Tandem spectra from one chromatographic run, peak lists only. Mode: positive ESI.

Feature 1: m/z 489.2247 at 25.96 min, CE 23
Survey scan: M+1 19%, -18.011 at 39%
81.103 ... 8
91.023 ... 8
118.029 ... 9
202.066 ... 15
489.225 ... 100

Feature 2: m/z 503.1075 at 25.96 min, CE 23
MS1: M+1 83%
63.968 ... 24
149.045 ... 28
192.213 ... 28
202.066 ... 61
281.051 ... 42
299.061 ... 100
359.029 ... 28
415.036 ... 59

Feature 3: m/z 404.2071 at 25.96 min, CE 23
76.085 ... 95
188.206 ... 100
224.878 ... 93
274.882 ... 97

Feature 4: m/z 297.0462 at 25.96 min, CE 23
79.027 ... 38
129.061 ... 33
250.129 ... 42
265.233 ... 46
287.315 ... 35
297.047 ... 100

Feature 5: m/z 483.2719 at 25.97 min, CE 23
54.973 ... 85
68.960 ... 89
115.937 ... 85
225.253 ... 85
292.329 ... 100
353.939 ... 80

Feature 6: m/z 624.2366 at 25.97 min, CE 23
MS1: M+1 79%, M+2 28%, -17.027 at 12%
91.896 ... 88
106.881 ... 98
108.994 ... 100
371.983 ... 88

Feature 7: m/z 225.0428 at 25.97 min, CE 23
105.134 ... 32
173.850 ... 34
225.043 ... 100

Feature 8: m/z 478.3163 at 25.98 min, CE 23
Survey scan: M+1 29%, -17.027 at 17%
55.056 ... 100
79.904 ... 90
93.871 ... 86
215.108 ... 95
251.894 ... 80
299.898 ... 81
304.022 ... 86
319.970 ... 89

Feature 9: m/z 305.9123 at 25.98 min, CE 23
55.711 ... 83
121.536 ... 81
214.244 ... 100
269.641 ... 77

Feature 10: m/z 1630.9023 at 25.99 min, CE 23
304.590 ... 100
323.918 ... 95
440.301 ... 95
470.146 ... 94
951.259 ... 83
967.941 ... 88
1115.096 ... 94

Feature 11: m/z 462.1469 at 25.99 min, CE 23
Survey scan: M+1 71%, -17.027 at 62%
76.963 ... 89
115.001 ... 92
201.857 ... 95
304.254 ... 100
362.096 ... 95

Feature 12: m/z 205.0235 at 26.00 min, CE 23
88.978 ... 18
166.116 ... 9
202.066 ... 14
202.089 ... 17
205.023 ... 100

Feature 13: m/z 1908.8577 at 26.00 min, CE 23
400.065 ... 90
1346.697 ... 98
1765.378 ... 100

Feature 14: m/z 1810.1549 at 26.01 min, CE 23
202.089 ... 100
236.274 ... 49
238.853 ... 67
440.891 ... 55
618.961 ... 66
1469.136 ... 65
1484.093 ... 58

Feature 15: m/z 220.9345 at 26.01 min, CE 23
90.977 ... 100
128.012 ... 23
153.104 ... 21
156.061 ... 25
159.833 ... 25
202.066 ... 51

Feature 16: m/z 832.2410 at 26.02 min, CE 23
221.085 ... 17
235.897 ... 8
239.095 ... 13
281.050 ... 14
299.062 ... 25
355.070 ... 100
359.029 ... 12
415.036 ... 10
429.089 ... 8
503.106 ... 12

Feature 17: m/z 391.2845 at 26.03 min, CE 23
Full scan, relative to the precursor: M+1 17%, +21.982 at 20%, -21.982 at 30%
53.596 ... 55
96.669 ... 53
97.885 ... 50
103.523 ... 69
125.655 ... 62
156.712 ... 47
159.252 ... 55
202.089 ... 100
206.739 ... 54
288.335 ... 54

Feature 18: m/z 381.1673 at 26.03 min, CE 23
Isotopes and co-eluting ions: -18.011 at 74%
57.847 ... 8
63.661 ... 9
88.032 ... 9
97.303 ... 8
105.444 ... 7
106.586 ... 8
142.388 ... 8
229.364 ... 8
363.478 ... 8
381.167 ... 100

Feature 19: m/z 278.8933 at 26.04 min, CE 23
64.025 ... 90
245.068 ... 100

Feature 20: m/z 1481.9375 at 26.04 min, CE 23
180.920 ... 84
207.246 ... 83
210.223 ... 89
544.097 ... 80
612.145 ... 97
720.283 ... 79
1210.367 ... 92
1244.944 ... 99
1318.296 ... 100
1355.432 ... 96

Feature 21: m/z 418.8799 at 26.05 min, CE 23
69.074 ... 81
215.168 ... 100
231.888 ... 94
239.126 ... 87

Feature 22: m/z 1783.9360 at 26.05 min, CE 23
203.071 ... 88
240.195 ... 89
290.010 ... 89
389.943 ... 96
658.143 ... 96
724.194 ... 93
904.138 ... 88
1012.447 ... 92
1132.560 ... 95
1322.620 ... 100

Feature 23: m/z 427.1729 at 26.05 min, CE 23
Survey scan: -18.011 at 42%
51.978 ... 18
91.872 ... 19
106.138 ... 18
170.125 ... 19
202.066 ... 31
223.804 ... 20
366.693 ... 20
404.424 ... 25
427.172 ... 100

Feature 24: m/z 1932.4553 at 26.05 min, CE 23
159.983 ... 93
160.361 ... 83
161.721 ... 78
179.661 ... 78
186.447 ... 80
212.815 ... 86
241.423 ... 82
315.103 ... 81
789.978 ... 95
1471.548 ... 100

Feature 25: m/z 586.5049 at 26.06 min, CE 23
152.995 ... 86
177.860 ... 88
194.123 ... 83
206.812 ... 100
212.959 ... 93
365.429 ... 90

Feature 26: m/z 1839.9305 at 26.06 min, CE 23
202.089 ... 100
294.818 ... 67
320.374 ... 62
618.480 ... 67
735.100 ... 65
1168.968 ... 63
1267.645 ... 60
1286.723 ... 67
1654.490 ... 61
1813.439 ... 71

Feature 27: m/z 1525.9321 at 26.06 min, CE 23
178.820 ... 92
296.160 ... 83
563.089 ... 96
961.537 ... 97
1270.930 ... 100

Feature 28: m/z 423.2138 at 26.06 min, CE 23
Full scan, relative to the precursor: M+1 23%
156.837 ... 8
257.121 ... 9
303.365 ... 9
391.839 ... 9
423.214 ... 100

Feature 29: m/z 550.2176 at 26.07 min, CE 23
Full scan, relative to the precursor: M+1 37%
149.775 ... 93
194.494 ... 92
526.466 ... 100

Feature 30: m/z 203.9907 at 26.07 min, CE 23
88.978 ... 12
203.991 ... 100

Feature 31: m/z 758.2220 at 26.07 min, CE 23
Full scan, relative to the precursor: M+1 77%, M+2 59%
149.045 ... 10
239.095 ... 18
281.051 ... 24
299.062 ... 100
341.018 ... 11
355.070 ... 34
359.028 ... 36
415.036 ... 42
429.088 ... 65
503.107 ... 50

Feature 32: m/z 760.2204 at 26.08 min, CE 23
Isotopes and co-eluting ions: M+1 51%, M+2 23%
80.948 ... 58
299.062 ... 100
300.063 ... 77
301.058 ... 68
355.070 ... 60
430.090 ... 62
431.087 ... 53
432.091 ... 55
504.107 ... 53
506.104 ... 56

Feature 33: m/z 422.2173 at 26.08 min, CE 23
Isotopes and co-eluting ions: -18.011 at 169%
50.086 ... 85
52.590 ... 91
67.745 ... 83
71.782 ... 84
72.252 ... 90
83.734 ... 86
86.388 ... 90
150.370 ... 96
160.966 ... 100

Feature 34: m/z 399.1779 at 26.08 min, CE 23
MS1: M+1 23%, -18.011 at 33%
66.900 ... 3
119.048 ... 2
191.163 ... 3
221.172 ... 3
286.091 ... 3
377.027 ... 3
399.178 ... 100

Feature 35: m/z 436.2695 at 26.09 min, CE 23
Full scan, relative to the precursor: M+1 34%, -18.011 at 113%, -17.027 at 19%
50.058 ... 95
87.095 ... 95
97.083 ... 85
97.935 ... 95
107.918 ... 87
149.818 ... 92
205.908 ... 92
328.863 ... 100
346.938 ... 92

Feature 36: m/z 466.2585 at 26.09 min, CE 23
88.050 ... 94
102.961 ... 82
164.962 ... 99
187.940 ... 100

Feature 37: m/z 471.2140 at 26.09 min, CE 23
53.169 ... 19
57.165 ... 20
60.680 ... 20
80.464 ... 19
159.683 ... 19
171.435 ... 19
231.440 ... 19
254.579 ... 22
268.677 ... 19
471.214 ... 100

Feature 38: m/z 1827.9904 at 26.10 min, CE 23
202.089 ... 100
212.358 ... 61
269.135 ... 69
448.712 ... 54
486.132 ... 55
858.446 ... 60
899.983 ... 57
970.226 ... 60
1451.470 ... 70
1457.876 ... 61

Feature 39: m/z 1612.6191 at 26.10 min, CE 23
163.450 ... 67
181.053 ... 72
695.643 ... 75
814.519 ... 90
820.899 ... 94
1042.840 ... 100
1052.783 ... 79
1107.398 ... 87

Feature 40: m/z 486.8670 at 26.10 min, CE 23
59.028 ... 67
107.039 ... 59
130.168 ... 56
202.066 ... 100
333.934 ... 55
381.161 ... 53

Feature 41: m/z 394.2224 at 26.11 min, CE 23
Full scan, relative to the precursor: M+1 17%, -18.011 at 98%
61.016 ... 86
84.919 ... 77
107.086 ... 87
197.982 ... 88
272.135 ... 79
281.942 ... 84
318.294 ... 100
325.154 ... 93
376.017 ... 93

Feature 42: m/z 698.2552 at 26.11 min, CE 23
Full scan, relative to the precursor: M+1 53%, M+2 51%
157.837 ... 43
239.095 ... 100
295.103 ... 91
299.203 ... 47
301.701 ... 49
310.878 ... 47
369.124 ... 63
452.919 ... 43
471.787 ... 50
539.731 ... 60

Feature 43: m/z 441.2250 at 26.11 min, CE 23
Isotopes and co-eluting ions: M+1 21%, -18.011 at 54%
68.949 ... 4
72.975 ... 4
72.998 ... 4
116.902 ... 4
177.168 ... 4
268.056 ... 4
320.684 ... 5
441.225 ... 100

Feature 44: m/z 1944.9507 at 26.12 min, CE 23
299.057 ... 73
355.385 ... 100
359.381 ... 85
440.224 ... 78
515.609 ... 86

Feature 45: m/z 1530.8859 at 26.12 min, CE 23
202.576 ... 92
387.909 ... 90
1080.613 ... 100

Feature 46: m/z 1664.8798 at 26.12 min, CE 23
203.035 ... 89
210.782 ... 73
217.850 ... 87
246.651 ... 84
369.839 ... 89
747.823 ... 89
1072.340 ... 100
1430.206 ... 99

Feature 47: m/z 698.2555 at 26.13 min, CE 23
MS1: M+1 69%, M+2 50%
96.887 ... 86
154.057 ... 84
164.976 ... 97
210.008 ... 82
284.258 ... 90
294.178 ... 89
296.709 ... 96
301.152 ... 92
548.388 ... 98
657.621 ... 100

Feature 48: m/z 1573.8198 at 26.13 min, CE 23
170.230 ... 50
184.288 ... 58
186.799 ... 57
202.066 ... 100
267.091 ... 50
275.617 ... 58
317.811 ... 51
395.841 ... 54
551.496 ... 58
1370.232 ... 65

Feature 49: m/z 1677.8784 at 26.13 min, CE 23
199.510 ... 91
226.130 ... 95
275.490 ... 98
304.458 ... 96
561.087 ... 98
904.580 ... 98
906.882 ... 100
1204.029 ... 99

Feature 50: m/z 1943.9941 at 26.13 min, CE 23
188.090 ... 77
199.509 ... 100
230.685 ... 67
233.661 ... 93
444.987 ... 76
591.260 ... 85
682.590 ... 84
1025.079 ... 81

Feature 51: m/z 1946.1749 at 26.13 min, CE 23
1785.732 ... 100

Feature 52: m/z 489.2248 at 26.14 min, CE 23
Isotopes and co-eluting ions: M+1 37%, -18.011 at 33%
55.077 ... 6
66.928 ... 5
301.919 ... 6
377.654 ... 6
435.243 ... 7
466.078 ... 7
489.224 ... 100

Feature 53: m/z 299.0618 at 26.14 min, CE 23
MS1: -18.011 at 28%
97.925 ... 95
225.127 ... 100

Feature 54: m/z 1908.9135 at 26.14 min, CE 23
194.680 ... 55
202.066 ... 100
214.597 ... 50
242.813 ... 60
285.407 ... 60
289.329 ... 72
465.369 ... 55

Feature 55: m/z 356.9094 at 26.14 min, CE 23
56.348 ... 90
64.575 ... 97
68.500 ... 92
81.630 ... 98
90.361 ... 100
91.295 ... 87
155.384 ... 89
159.290 ... 92
235.692 ... 95

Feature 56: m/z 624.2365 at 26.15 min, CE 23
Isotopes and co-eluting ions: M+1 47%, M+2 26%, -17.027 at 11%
80.947 ... 46
91.970 ... 49
161.863 ... 49
202.089 ... 95
239.095 ... 100
300.147 ... 44
410.092 ... 49

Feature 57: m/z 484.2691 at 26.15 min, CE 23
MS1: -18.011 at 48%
52.607 ... 39
69.358 ... 41
88.697 ... 34
119.459 ... 34
164.859 ... 41
166.386 ... 39
188.728 ... 43
482.330 ... 40
484.274 ... 100

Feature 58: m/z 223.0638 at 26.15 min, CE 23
97.112 ... 17
189.001 ... 16
223.064 ... 100

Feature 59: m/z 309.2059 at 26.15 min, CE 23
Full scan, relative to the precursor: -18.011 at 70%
56.457 ... 83
92.796 ... 76
118.408 ... 72
121.171 ... 73
121.798 ... 100
131.776 ... 87
132.455 ... 83
182.567 ... 82
221.242 ... 75

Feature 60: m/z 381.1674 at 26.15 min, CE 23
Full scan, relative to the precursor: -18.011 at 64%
61.000 ... 95
73.091 ... 82
74.029 ... 98
173.811 ... 87
249.940 ... 81
295.703 ... 100

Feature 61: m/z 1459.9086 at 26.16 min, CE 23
159.946 ... 82
213.105 ... 89
371.317 ... 100

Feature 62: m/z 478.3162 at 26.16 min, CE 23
90.205 ... 91
146.833 ... 90
158.113 ... 100
166.642 ... 96
269.871 ... 93

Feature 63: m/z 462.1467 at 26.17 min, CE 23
61.967 ... 81
104.935 ... 81
148.977 ... 76
161.188 ... 80
201.180 ... 82
236.081 ... 100

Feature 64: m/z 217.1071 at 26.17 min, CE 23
61.011 ... 15
109.015 ... 17
145.855 ... 15
155.070 ... 17
217.107 ... 100

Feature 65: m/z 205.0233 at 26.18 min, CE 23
88.978 ... 24
172.217 ... 9
196.850 ... 10
205.023 ... 100

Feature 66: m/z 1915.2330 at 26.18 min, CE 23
163.117 ... 78
169.592 ... 92
180.407 ... 77
477.621 ... 79
514.034 ... 77
701.340 ... 78
748.108 ... 90
1467.618 ... 94
1590.053 ... 100
1896.744 ... 81

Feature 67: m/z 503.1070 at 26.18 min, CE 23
61.032 ... 30
69.983 ... 25
139.921 ... 29
167.056 ... 54
233.025 ... 25
281.052 ... 32
299.062 ... 60
359.280 ... 28
415.037 ... 100

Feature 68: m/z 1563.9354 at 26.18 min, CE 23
152.897 ... 95
166.046 ... 85
199.611 ... 100
220.518 ... 99
227.621 ... 87
253.687 ... 94
374.351 ... 99
883.696 ... 91
903.677 ... 94
1447.305 ... 99

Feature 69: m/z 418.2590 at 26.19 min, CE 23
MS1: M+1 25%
80.002 ... 58
100.128 ... 63
209.941 ... 63
350.893 ... 100
385.966 ... 62
408.976 ... 65

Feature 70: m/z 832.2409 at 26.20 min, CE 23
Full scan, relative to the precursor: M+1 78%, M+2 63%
119.048 ... 8
153.990 ... 7
221.085 ... 9
239.095 ... 15
258.178 ... 7
281.051 ... 12
299.062 ... 31
355.070 ... 100
415.037 ... 12
429.090 ... 12

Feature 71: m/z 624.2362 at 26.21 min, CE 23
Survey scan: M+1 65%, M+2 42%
70.113 ... 86
91.626 ... 89
99.779 ... 84
110.369 ... 91
169.494 ... 99
194.355 ... 90
215.582 ... 89
362.232 ... 96
560.250 ... 100

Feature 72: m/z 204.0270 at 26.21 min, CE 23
79.875 ... 11
204.027 ... 100

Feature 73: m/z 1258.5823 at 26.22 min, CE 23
155.329 ... 90
183.693 ... 97
297.653 ... 83
318.748 ... 87
439.497 ... 94
474.007 ... 100

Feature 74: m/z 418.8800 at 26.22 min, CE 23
80.032 ... 89
96.060 ... 100
98.029 ... 81
152.937 ... 90
278.156 ... 91
321.678 ... 91
380.271 ... 98

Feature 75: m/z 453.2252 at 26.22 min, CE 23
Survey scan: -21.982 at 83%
61.889 ... 25
81.006 ... 28
104.995 ... 26
195.861 ... 30
260.303 ... 24
291.160 ... 26
295.301 ... 27
339.805 ... 29
431.209 ... 26
453.225 ... 100

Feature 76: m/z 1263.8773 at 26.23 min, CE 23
173.065 ... 100
396.684 ... 94
442.339 ... 79
532.623 ... 89
586.710 ... 98
999.032 ... 88
1051.921 ... 89

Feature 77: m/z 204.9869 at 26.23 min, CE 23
79.035 ... 11
88.978 ... 19
204.987 ... 100

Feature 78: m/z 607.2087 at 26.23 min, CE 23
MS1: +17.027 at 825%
106.870 ... 94
113.009 ... 89
180.950 ... 99
195.773 ... 88
308.776 ... 95
475.229 ... 100

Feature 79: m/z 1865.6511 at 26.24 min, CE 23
466.726 ... 78
697.391 ... 91
774.984 ... 100
876.474 ... 94
960.861 ... 78
1107.024 ... 87
1348.982 ... 86
1421.608 ... 76
1571.975 ... 79
1652.544 ... 81

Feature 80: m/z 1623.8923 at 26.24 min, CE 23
153.273 ... 59
188.832 ... 65
192.689 ... 64
202.066 ... 100
207.983 ... 64
268.792 ... 61
302.695 ... 68
366.191 ... 78
440.403 ... 76

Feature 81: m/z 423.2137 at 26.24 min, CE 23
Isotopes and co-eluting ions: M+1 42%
77.982 ... 9
80.994 ... 9
91.031 ... 8
129.921 ... 8
161.181 ... 10
165.823 ... 7
203.085 ... 38
285.908 ... 9
333.022 ... 8
423.213 ... 100

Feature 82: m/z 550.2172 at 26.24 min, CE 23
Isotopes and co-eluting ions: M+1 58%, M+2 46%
130.845 ... 100
254.902 ... 89
322.764 ... 91
328.390 ... 94

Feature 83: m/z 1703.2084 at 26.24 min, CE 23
158.774 ... 73
167.718 ... 90
240.600 ... 85
302.083 ... 76
789.237 ... 82
809.682 ... 77
1137.220 ... 77
1416.396 ... 100
1431.088 ... 100
1516.256 ... 96

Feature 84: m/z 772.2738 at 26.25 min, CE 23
80.948 ... 100
88.978 ... 65
175.219 ... 51
217.137 ... 60
237.948 ... 51
295.104 ... 61
340.726 ... 55
463.020 ... 55
756.060 ... 65

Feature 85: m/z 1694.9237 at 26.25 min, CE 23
198.554 ... 76
273.828 ... 75
447.938 ... 88
867.363 ... 100

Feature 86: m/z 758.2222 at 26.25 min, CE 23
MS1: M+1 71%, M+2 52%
149.045 ... 11
221.085 ... 17
239.095 ... 23
281.051 ... 33
299.062 ... 100
355.070 ... 44
359.028 ... 40
415.036 ... 40
429.088 ... 57
503.107 ... 53

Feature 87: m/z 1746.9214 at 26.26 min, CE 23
311.438 ... 75
423.167 ... 92
513.668 ... 88
954.687 ... 85
1350.420 ... 93
1376.129 ... 93
1671.778 ... 100

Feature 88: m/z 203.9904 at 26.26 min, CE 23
87.982 ... 15
203.990 ... 100

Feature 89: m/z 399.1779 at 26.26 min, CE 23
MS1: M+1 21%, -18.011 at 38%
69.910 ... 2
123.110 ... 2
125.114 ... 2
174.142 ... 3
226.906 ... 2
298.246 ... 2
361.988 ... 2
399.178 ... 100

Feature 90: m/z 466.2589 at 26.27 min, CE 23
55.064 ... 87
78.965 ... 100
85.046 ... 80
91.109 ... 92
216.148 ... 77
370.188 ... 89
409.459 ... 97

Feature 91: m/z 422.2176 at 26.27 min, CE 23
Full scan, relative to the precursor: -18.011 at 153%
65.358 ... 92
66.491 ... 97
69.617 ... 100
104.430 ... 88
129.642 ... 92
173.722 ... 80
187.580 ... 94

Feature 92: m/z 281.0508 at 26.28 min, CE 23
56.995 ... 45
69.065 ... 40
73.924 ... 40
281.051 ... 100

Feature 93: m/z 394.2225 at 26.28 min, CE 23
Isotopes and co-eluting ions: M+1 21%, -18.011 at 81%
94.010 ... 100
157.987 ... 85
167.811 ... 92
299.986 ... 83
352.938 ... 86

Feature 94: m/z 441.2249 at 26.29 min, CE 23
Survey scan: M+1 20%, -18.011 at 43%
63.531 ... 4
80.397 ... 4
121.461 ... 4
202.066 ... 6
233.465 ... 4
242.501 ... 4
259.366 ... 4
310.606 ... 4
318.635 ... 4
441.224 ... 100

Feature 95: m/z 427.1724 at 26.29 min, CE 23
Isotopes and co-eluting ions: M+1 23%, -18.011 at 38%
92.096 ... 16
147.887 ... 13
154.988 ... 14
200.025 ... 14
240.273 ... 17
333.971 ... 15
427.172 ... 100

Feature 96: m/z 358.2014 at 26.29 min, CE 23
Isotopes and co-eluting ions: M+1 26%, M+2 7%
56.901 ... 54
91.889 ... 64
111.991 ... 62
135.935 ... 66
202.066 ... 100
263.970 ... 63

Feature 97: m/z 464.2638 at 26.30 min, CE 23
66.021 ... 90
115.154 ... 94
138.088 ... 100
184.113 ... 93
187.889 ... 99
300.998 ... 89
341.337 ... 89

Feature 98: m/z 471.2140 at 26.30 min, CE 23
54.049 ... 15
74.089 ... 15
92.015 ... 13
93.949 ... 16
315.733 ... 15
471.215 ... 100

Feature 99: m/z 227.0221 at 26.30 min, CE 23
77.012 ... 96
88.884 ... 86
119.126 ... 87
143.031 ... 85
154.124 ... 86
159.133 ... 88
219.866 ... 89
223.849 ... 100

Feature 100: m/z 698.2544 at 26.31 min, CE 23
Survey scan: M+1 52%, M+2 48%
76.109 ... 51
89.015 ... 52
107.967 ... 60
221.085 ... 100
295.104 ... 96
305.797 ... 53
369.123 ... 92
462.146 ... 49
508.973 ... 56
510.677 ... 53

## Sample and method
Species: Homo sapiens
Acquired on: Thermo Orbitrap Exploris 240
Material: cultured fibroblast cells
Time: 72 hours post infection
Strain: HFF-hTERT fibroblasts
Treatment: mock infection
Run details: chromatography: Reversed phase; Phenomenex Kinetex C18 (100 x 2.1mm,2.6um); infection status: Uninfected
Project: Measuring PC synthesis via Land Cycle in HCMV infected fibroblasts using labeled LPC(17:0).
